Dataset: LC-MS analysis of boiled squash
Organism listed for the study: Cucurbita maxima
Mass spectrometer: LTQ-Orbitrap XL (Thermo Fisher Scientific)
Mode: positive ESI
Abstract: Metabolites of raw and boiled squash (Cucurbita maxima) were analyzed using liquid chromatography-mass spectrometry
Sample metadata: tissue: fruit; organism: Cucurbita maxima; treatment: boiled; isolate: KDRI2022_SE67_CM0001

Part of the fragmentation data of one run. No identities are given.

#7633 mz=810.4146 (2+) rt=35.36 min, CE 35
456.1876 (24)  665.8113 (69)  666.5452 (58)  680.0330 (485)  681.1136 (76)  722.6452 (133)  727.6274 (42)  736.5285 (999)  737.4359 (157)  787.8427 (69)  788.5240 (98)  792.6816 (24)  793.3434 (50)  794.0708 (30)  994.3868 (49)  1065.4551 (75)  1066.4921 (36)  1164.4519 (171)  1165.5178 (110)  1166.5876 (38)  1221.5078 (78)  1222.6068 (51)

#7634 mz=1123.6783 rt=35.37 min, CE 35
863.4474 (28)  898.5795 (15)  948.5905 (15)  994.5234 (80)  1037.5851 (37)  1061.6199 (12)  1065.5710 (999)  1066.6676 (19)  1095.5801 (32)  1105.5667 (227)

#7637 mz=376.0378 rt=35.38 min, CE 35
307.9071 (999)  308.9814 (59)

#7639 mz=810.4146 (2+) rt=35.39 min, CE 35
308.1895 (39)  665.8026 (116)  666.5182 (124)  679.7863 (432)  680.4974 (477)  722.4083 (93)  723.0718 (109)  727.7700 (73)  736.3668 (999)  737.0464 (757)  787.8159 (209)  788.5912 (113)  793.1497 (120)  794.0405 (41)  994.3665 (50)  1065.4498 (136)  1066.4774 (68)  1164.4795 (313)  1165.5156 (161)  1166.5557 (48)  1221.4563 (140)  1222.5349 (79)

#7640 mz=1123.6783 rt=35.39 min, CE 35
863.5125 (18)  898.6290 (14)  948.5388 (17)  994.5059 (76)  1037.6174 (41)  1061.7295 (13)  1065.5288 (999)  1066.6824 (16)  1095.5740 (37)  1105.6460 (232)

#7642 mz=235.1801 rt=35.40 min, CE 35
85.9918 (999)  87.0310 (52)

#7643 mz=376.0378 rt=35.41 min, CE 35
307.9373 (999)  308.9431 (41)

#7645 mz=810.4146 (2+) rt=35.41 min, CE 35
308.1448 (25)  665.7958 (79)  666.6232 (86)  679.7664 (291)  680.5745 (313)  722.6270 (135)  727.9443 (48)  736.5394 (999)  737.4293 (125)  788.0854 (146)  788.9346 (34)  792.7416 (28)  793.3449 (39)  794.0786 (29)  994.3704 (42)  1065.3673 (94)  1066.3544 (43)  1164.4442 (187)  1165.5599 (125)  1166.6190 (25)  1221.5161 (87)  1222.5619 (49)

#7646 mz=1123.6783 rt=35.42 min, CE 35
863.5717 (28)  898.4818 (17)  948.5031 (13)  994.4862 (74)  1037.6018 (47)  1061.7142 (14)  1065.5168 (999)  1066.5533 (21)  1095.5986 (33)  1105.5930 (226)

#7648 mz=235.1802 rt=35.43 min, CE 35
86.0012 (999)  87.0057 (50)

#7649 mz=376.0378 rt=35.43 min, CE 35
307.9511 (999)  309.0692 (70)

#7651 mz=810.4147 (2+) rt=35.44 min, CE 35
308.1501 (43)  666.0664 (235)  666.9061 (57)  680.0128 (829)  681.1667 (122)  722.3959 (155)  723.0820 (90)  727.5552 (71)  736.3272 (999)  737.0576 (757)  787.7985 (133)  788.5438 (140)  793.1807 (103)  794.0651 (50)  994.3887 (77)  1065.3993 (149)  1066.3911 (71)  1164.4766 (307)  1165.4993 (153)  1166.4352 (49)  1221.4387 (149)  1222.4641 (101)

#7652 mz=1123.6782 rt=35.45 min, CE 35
863.4532 (26)  898.6500 (17)  948.4956 (16)  994.5159 (73)  1037.5273 (44)  1061.6813 (14)  1065.6060 (999)  1066.5693 (19)  1095.5646 (34)  1105.5676 (245)

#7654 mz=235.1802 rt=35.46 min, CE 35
85.9797 (999)  87.0893 (54)

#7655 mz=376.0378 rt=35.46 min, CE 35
307.9192 (999)  308.9977 (52)

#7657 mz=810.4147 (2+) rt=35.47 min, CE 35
308.2237 (43)  665.8326 (108)  666.5135 (117)  671.1942 (32)  679.7861 (440)  680.5431 (438)  722.6266 (196)  727.6887 (73)  736.3657 (999)  737.0422 (681)  788.0551 (249)  788.9493 (40)  792.7849 (50)  793.6470 (94)  994.3889 (68)  1065.4111 (116)  1066.4010 (65)  1164.4150 (253)  1165.4441 (169)  1166.4998 (42)  1221.4880 (139)  1222.6187 (81)

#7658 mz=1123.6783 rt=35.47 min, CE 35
863.3387 (28)  898.5951 (16)  948.5945 (14)  994.5134 (78)  1037.5756 (47)  1061.7982 (12)  1065.5526 (999)  1066.5490 (22)  1095.5898 (34)  1105.6331 (242)

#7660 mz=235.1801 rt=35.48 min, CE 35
86.0166 (999)  87.1162 (50)

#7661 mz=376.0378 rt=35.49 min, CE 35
307.9102 (999)  308.9688 (51)

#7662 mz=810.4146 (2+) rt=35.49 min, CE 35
308.1487 (27)  666.1237 (133)  671.3878 (26)  679.4308 (28)  680.0403 (460)  680.9813 (77)  722.6010 (129)  727.6874 (42)  736.5880 (999)  737.5123 (105)  788.0688 (163)  788.9474 (29)  793.1147 (68)  794.0426 (35)  994.3889 (44)  1065.3988 (86)  1066.5161 (45)  1164.4297 (185)  1165.4668 (106)  1166.5513 (43)  1221.5239 (72)  1222.4912 (56)

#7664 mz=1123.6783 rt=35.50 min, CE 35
863.3734 (26)  898.5375 (17)  948.5474 (14)  994.4586 (77)  1037.5398 (37)  1061.6185 (16)  1065.5708 (999)  1066.5612 (18)  1095.5901 (33)  1105.5972 (243)

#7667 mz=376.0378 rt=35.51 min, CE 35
307.9721 (999)  308.9518 (33)

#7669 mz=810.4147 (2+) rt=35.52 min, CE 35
308.2487 (25)  666.0615 (117)  679.8906 (332)  680.5795 (224)  722.6510 (125)  727.6014 (41)  728.6164 (27)  736.5826 (999)  737.5220 (115)  787.7894 (87)  788.5790 (103)  793.2372 (70)  794.1760 (25)  994.3947 (38)  995.3667 (23)  1065.3813 (70)  1066.4277 (44)  1164.4714 (200)  1165.5194 (111)  1166.6145 (33)  1221.4399 (81)  1222.5466 (52)

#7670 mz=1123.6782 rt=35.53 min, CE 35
863.5320 (27)  898.6161 (18)  948.5865 (16)  994.5387 (76)  1037.6429 (46)  1061.6678 (14)  1065.5441 (999)  1066.6711 (21)  1095.5463 (33)  1105.5764 (242)

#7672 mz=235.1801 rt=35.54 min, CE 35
86.0533 (999)  87.0472 (52)

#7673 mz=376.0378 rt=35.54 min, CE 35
307.9777 (999)  308.9336 (67)

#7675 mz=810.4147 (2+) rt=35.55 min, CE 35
308.2141 (51)  456.2814 (52)  666.0687 (230)  679.8509 (575)  680.5451 (436)  722.6330 (211)  723.5378 (47)  728.1501 (90)  736.3231 (999)  737.0057 (985)  788.0427 (335)  793.1291 (95)  794.0753 (52)  994.3594 (72)  995.4417 (50)  1065.4204 (142)  1066.4458 (69)  1164.4828 (349)  1165.4932 (188)  1166.5182 (55)  1221.6060 (133)  1222.5503 (75)

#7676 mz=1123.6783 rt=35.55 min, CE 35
863.3884 (29)  898.4501 (18)  948.5598 (12)  994.5493 (76)  1037.5890 (45)  1061.6627 (12)  1065.5870 (999)  1066.5658 (24)  1095.6764 (31)  1105.6226 (240)

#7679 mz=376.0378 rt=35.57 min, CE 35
307.9280 (999)  308.9634 (74)

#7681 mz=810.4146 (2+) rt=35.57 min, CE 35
308.2418 (39)  665.8387 (67)  666.4990 (83)  679.8240 (396)  680.5822 (256)  722.3572 (87)  723.1456 (81)  727.8260 (48)  736.5740 (999)  737.4926 (150)  787.8337 (102)  788.5637 (82)  793.2099 (44)  793.9088 (25)  994.4371 (51)  1065.3745 (92)  1066.3811 (55)  1164.4951 (177)  1165.4917 (123)  1166.6116 (36)  1221.4666 (96)  1222.5259 (48)

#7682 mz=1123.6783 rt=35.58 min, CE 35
863.4877 (28)  898.4823 (13)  948.5103 (15)  994.4766 (77)  1037.6123 (32)  1061.6403 (15)  1065.6035 (999)  1066.7314 (20)  1095.5032 (32)  1105.6149 (250)

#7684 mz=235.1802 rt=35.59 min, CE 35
86.0253 (999)  87.0093 (50)

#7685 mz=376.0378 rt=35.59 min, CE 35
307.9310 (999)  308.9189 (57)

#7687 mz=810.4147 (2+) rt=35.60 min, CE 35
439.2474 (21)  666.1957 (122)  679.7927 (250)  680.4884 (247)  722.3698 (46)  723.0699 (71)  727.7940 (57)  736.6722 (999)  787.9024 (82)  788.6460 (84)  792.7426 (27)  793.4335 (36)  794.1411 (29)  994.4380 (39)  1065.4502 (68)  1066.4795 (39)  1164.5173 (158)  1165.4600 (97)  1166.4318 (26)  1221.5465 (86)  1222.5967 (41)  1223.5953 (18)

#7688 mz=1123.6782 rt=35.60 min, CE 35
863.4073 (24)  898.6444 (14)  948.6145 (13)  994.5090 (72)  1037.6326 (42)  1061.6313 (14)  1065.5620 (999)  1066.6221 (21)  1095.5579 (33)  1105.5995 (226)

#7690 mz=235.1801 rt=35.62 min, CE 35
86.0365 (999)  87.0772 (48)

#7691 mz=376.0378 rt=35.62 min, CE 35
307.9189 (999)  309.0414 (61)

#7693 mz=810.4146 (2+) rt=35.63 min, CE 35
308.1714 (42)  456.1622 (38)  665.8873 (139)  666.5884 (117)  679.9887 (733)  680.9172 (158)  722.4151 (143)  723.0502 (119)  727.7393 (70)  736.3929 (999)  737.0685 (729)  788.0026 (214)  788.8975 (67)  793.2613 (127)  994.3257 (65)  1065.4097 (102)  1066.4943 (61)  1164.5121 (330)  1165.4957 (148)  1166.4290 (50)  1221.5145 (114)  1222.4550 (66)

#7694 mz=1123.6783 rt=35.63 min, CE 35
863.6013 (25)  898.5588 (17)  948.6531 (13)  994.5201 (74)  1037.5671 (39)  1061.6851 (14)  1065.5403 (999)  1066.6788 (14)  1095.5470 (35)  1105.5844 (244)

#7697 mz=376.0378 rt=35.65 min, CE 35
307.9483 (999)  308.9421 (44)

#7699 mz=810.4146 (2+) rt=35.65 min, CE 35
308.1564 (43)  456.2041 (47)  665.9158 (150)  666.5450 (140)  679.8054 (543)  680.5066 (505)  722.5860 (255)  727.6844 (84)  736.2881 (999)  736.9934 (868)  787.8329 (172)  788.5641 (153)  793.0614 (126)  793.8715 (62)  994.4055 (56)  1065.3673 (152)  1066.3953 (76)  1164.4254 (346)  1165.5181 (183)  1166.4897 (48)  1221.4885 (140)  1222.4844 (91)

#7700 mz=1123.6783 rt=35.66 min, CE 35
863.6274 (22)  898.5554 (16)  948.5333 (14)  994.5347 (67)  1037.5878 (49)  1061.7469 (13)  1065.5984 (999)  1066.5608 (18)  1095.5739 (31)  1105.6177 (252)

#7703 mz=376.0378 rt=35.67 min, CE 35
307.9452 (999)  308.9947 (55)

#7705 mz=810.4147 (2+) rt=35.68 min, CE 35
308.1171 (51)  665.7733 (152)  666.5510 (133)  680.0120 (905)  681.0328 (146)  722.5908 (248)  727.6555 (90)  728.5397 (50)  736.2965 (999)  736.9723 (874)  788.0409 (309)  788.9236 (43)  793.0671 (118)  793.7431 (51)  994.3076 (73)  1065.3933 (134)  1066.4683 (62)  1164.3724 (329)  1165.4429 (213)  1166.5586 (52)  1221.4834 (141)  1222.5070 (78)

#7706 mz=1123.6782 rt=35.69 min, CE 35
863.6190 (21)  898.6448 (13)  948.4873 (15)  994.5146 (70)  1037.5698 (41)  1061.5957 (15)  1065.5543 (999)  1066.5205 (20)  1095.5771 (38)  1105.6454 (245)

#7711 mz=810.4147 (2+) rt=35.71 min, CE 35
308.1417 (26)  666.0599 (144)  679.6406 (94)  680.2866 (510)  722.5512 (125)  723.4708 (31)  727.8558 (64)  736.5454 (999)  737.4175 (145)  788.0610 (180)  789.0556 (27)  792.8007 (38)  793.5485 (68)  994.4267 (45)  1065.4225 (94)  1066.3579 (53)  1164.4741 (201)  1165.4590 (112)  1166.4888 (37)  1221.4690 (87)  1222.5110 (53)  1223.5640 (20)

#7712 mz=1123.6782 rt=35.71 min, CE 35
863.4021 (22)  898.4446 (17)  948.4944 (12)  994.4980 (77)  1037.5513 (44)  1061.7095 (14)  1065.5719 (999)  1066.5511 (28)  1095.5989 (34)  1105.5991 (242)

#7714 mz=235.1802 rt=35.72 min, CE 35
86.0149 (999)  87.0099 (63)

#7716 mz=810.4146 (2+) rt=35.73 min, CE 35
308.1837 (45)  666.2675 (293)  671.3022 (42)  679.7421 (459)  680.5424 (447)  722.5825 (220)  727.6406 (56)  736.4088 (999)  737.0421 (798)  788.0814 (236)  788.8731 (60)  793.2166 (88)  794.1276 (61)  994.4088 (87)  1065.3821 (139)  1066.4871 (56)  1164.4445 (321)  1165.4810 (189)  1166.5206 (57)  1221.4128 (114)  1222.4624 (93)  1223.5782 (45)

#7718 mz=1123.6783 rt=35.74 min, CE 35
863.6519 (29)  898.4698 (21)  948.5461 (16)  994.5211 (79)  1037.5574 (51)  1061.6699 (18)  1065.5618 (999)  1066.6749 (25)  1095.6907 (32)  1105.5696 (227)

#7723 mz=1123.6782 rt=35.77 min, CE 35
863.5291 (20)  898.5657 (16)  948.6196 (15)  994.4995 (77)  1037.5865 (41)  1061.7767 (16)  1065.5671 (999)  1066.5668 (24)  1095.5227 (35)  1105.5940 (249)

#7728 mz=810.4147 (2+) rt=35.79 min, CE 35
456.1584 (36)  666.0692 (216)  666.9479 (35)  679.7951 (452)  680.4686 (430)  722.4073 (145)  723.1394 (97)  727.9308 (98)  736.3773 (999)  737.0120 (701)  788.1228 (260)  789.0873 (35)  793.4374 (164)  994.3455 (76)  995.4644 (35)  1065.4423 (135)  1066.4321 (58)  1164.4747 (304)  1165.5132 (142)  1166.5345 (57)  1221.4628 (152)  1222.5073 (89)

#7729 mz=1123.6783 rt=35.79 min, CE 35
863.6062 (29)  881.5454 (11)  898.5480 (13)  948.5068 (12)  994.6426 (76)  1037.6553 (44)  1061.7123 (11)  1065.5991 (999)  1066.6294 (28)  1095.5588 (31)  1105.6040 (231)

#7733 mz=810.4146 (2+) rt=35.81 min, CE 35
308.1625 (49)  665.8879 (150)  666.5445 (119)  679.8271 (618)  680.5604 (426)  722.5898 (232)  723.4070 (51)  727.6901 (74)  736.2954 (999)  737.0021 (937)  787.8148 (170)  788.5736 (147)  793.0629 (61)  793.6956 (64)  994.5027 (72)  1065.4910 (138)  1066.4326 (70)  1164.4712 (332)  1165.5278 (192)  1166.4995 (48)  1221.5187 (138)  1222.5240 (92)

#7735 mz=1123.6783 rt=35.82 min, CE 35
863.5508 (19)  898.5265 (17)  948.5271 (13)  994.4949 (68)  1037.5306 (42)  1061.6897 (16)  1065.5444 (999)  1066.6409 (18)  1095.5295 (31)  1105.5770 (240)

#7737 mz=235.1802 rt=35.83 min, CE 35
86.0527 (999)  87.0877 (54)

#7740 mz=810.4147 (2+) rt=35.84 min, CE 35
308.1588 (38)  666.0350 (241)  679.7454 (495)  680.4901 (428)  722.6463 (263)  723.5458 (45)  728.1088 (69)  736.3477 (999)  737.0267 (790)  737.9387 (36)  787.9937 (217)  788.8430 (60)  793.0797 (133)  793.9552 (40)  994.4050 (71)  1065.3782 (132)  1066.4307 (58)  1164.5267 (315)  1165.4727 (161)  1166.6331 (54)  1221.5012 (135)  1222.5978 (103)

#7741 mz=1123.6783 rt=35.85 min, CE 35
863.3740 (22)  898.5566 (17)  948.6899 (12)  994.5432 (67)  1037.5972 (44)  1061.6061 (15)  1065.5502 (999)  1066.5063 (22)  1095.5963 (30)  1105.5762 (227)

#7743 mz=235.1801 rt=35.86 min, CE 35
86.0646 (999)  87.0142 (56)

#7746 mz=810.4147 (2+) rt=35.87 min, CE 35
308.1764 (47)  665.8432 (136)  666.5147 (177)  680.0095 (985)  681.1427 (145)  722.6652 (257)  727.6577 (75)  736.3167 (992)  736.9974 (999)  738.0605 (40)  788.0885 (291)  788.9801 (60)  793.3200 (79)  794.0505 (65)  994.3860 (77)  1065.5195 (172)  1066.5679 (79)  1164.4612 (320)  1165.5598 (184)  1166.6464 (70)  1221.5452 (141)  1222.5004 (96)

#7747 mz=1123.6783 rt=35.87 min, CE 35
863.4584 (29)  898.5087 (17)  948.5107 (14)  994.5223 (77)  1037.5543 (41)  1061.6580 (13)  1065.6025 (999)  1066.5645 (22)  1095.5493 (32)  1105.5872 (239)

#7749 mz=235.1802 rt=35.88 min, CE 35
86.0260 (999)  87.0173 (49)

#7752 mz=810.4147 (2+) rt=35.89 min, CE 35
308.1528 (30)  456.2008 (28)  665.7585 (67)  666.5261 (83)  679.7798 (312)  680.5290 (292)  722.6124 (130)  728.1322 (46)  736.5327 (999)  737.4324 (145)  787.8095 (76)  788.4824 (119)  793.1352 (76)  994.3065 (36)  1065.4412 (73)  1066.4504 (38)  1163.9148 (28)  1164.5801 (208)  1165.5219 (87)  1166.4517 (32)  1221.5461 (86)  1222.4304 (59)
